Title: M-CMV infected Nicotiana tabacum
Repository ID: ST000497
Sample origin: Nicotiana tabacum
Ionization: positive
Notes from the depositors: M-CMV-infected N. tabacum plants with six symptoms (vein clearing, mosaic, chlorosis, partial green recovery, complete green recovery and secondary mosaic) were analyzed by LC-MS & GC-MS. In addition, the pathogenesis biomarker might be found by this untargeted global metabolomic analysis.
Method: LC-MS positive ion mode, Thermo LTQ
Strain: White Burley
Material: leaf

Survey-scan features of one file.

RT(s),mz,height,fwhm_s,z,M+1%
87,291.2,3.7e4,2,1,23
87,253.1,1.8e4,2,-,-
87,252.3,1.1e4,5,-,-
88,318.9,3.4e4,2,1,17
88,263.0,4.6e4,2,-,-
88,410.0,2.8e4,2,1,25
88,95.6,2.3e4,3,-,-
88,262.2,1.5e4,2,-,-
88,154.1,1.2e4,3,-,-
88,298.1,1.1e4,4,-,-
88,86.1,8.8e3,2,-,-
89,209.3,1.0e4,3,-,-
89,435.3,8.5e3,3,1,47
89,166.0,3.7e4,3,-,-
89,152.1,1.6e4,9,-,-
89,254.2,1.1e4,4,-,-
90,475.5,1.3e4,3,-,-
90,301.3,9.2e3,6,-,-
90,284.1,2.4e4,3,-,-
90,273.2,9.1e3,2,-,-
90,267.1,2.2e4,4,-,-
90,328.2,1.2e4,2,-,-
90,445.0,1.1e4,4,-,-
90,431.2,9.4e3,3,-,-
90,289.2,9.2e3,3,-,-
91,333.3,2.0e4,2,-,-
91,412.2,1.8e4,3,-,-
91,524.6,1.6e4,3,-,-
91,291.2,1.5e4,2,-,-
91,286.3,1.3e4,3,-,-
91,486.4,9.6e3,3,-,-
91,89.1,4.6e4,2,-,-
91,265.5,3.6e4,3,-,-
91,297.1,2.2e4,2,-,-
91,502.3,1.5e4,2,-,-
91,356.4,1.4e4,2,-,-
91,420.9,1.2e4,2,-,-
91,441.3,1.2e4,2,-,-
91,321.6,1.1e4,3,-,-
91,473.2,1.0e4,2,-,-
91,776.5,9.8e3,1,-,-
91,456.4,9.7e3,2,-,-
92,265.2,2.3e4,4,-,-
92,207.3,2.0e4,3,-,-
92,368.2,1.4e4,3,1,40
92,587.3,1.3e4,1,1,31
92,525.2,1.2e4,2,-,-
92,337.3,3.0e4,2,-,-
92,387.2,2.2e4,3,-,-
92,367.2,1.7e4,3,-,-
92,263.2,1.2e4,2,-,-
92,362.2,1.2e4,2,-,-
92,370.4,8.6e3,2,-,-
92,275.2,2.0e4,2,-,-
92,360.4,1.1e4,1,1,39
92,410.0,1.1e4,2,-,-
93,300.2,1.8e4,4,-,-
93,229.3,1.9e4,2,-,-
94,567.1,5.1e4,2,1,20
94,451.1,2.5e4,2,1,28
94,314.2,2.4e4,2,-,-
94,306.2,2.1e4,2,-,-
94,236.2,1.9e4,4,-,-
94,446.1,1.5e4,2,-,-
94,566.3,1.1e4,2,-,-
94,446.9,1.0e4,1,1,38
94,680.1,4.4e4,2,1,28
94,375.3,1.3e4,2,-,-
94,302.2,1.0e4,3,-,-
95,319.3,1.3e4,2,-,-
95,224.1,1.3e4,9,-,-
95,225.2,9.8e3,7,-,-
96,189.2,2.9e4,2,-,-
96,152.1,2.4e4,9,-,-
96,122.1,2.1e4,2,-,-
96,294.2,1.2e4,3,-,-
96,239.1,1.2e4,4,-,-
96,257.2,2.3e4,2,-,-
96,145.1,2.2e4,63,-,-
96,162.1,1.9e4,6,-,-
96,144.1,1.6e4,3,-,-
97,210.1,3.6e4,15,-,-
97,440.8,1.5e4,5,-,-
97,328.1,2.9e4,2,1,19
97,240.2,2.0e4,2,-,-
97,333.2,1.5e4,3,-,-
97,322.4,8.6e3,2,-,-
98,95.6,3.4e4,9,-,-
98,226.2,1.6e4,3,-,-
98,303.5,1.3e4,8,-,-
99,295.3,1.2e4,9,-,-
99,262.2,1.2e4,3,-,-
99,230.2,3.9e4,2,1,22
99,301.2,1.2e4,9,-,-
99,252.1,1.1e4,3,-,-
100,191.2,3.4e4,2,-,-
100,371.2,2.3e4,2,-,-
100,441.3,9.9e3,4,-,-
101,320.1,2.5e4,2,-,-
101,275.3,1.8e4,2,1,32
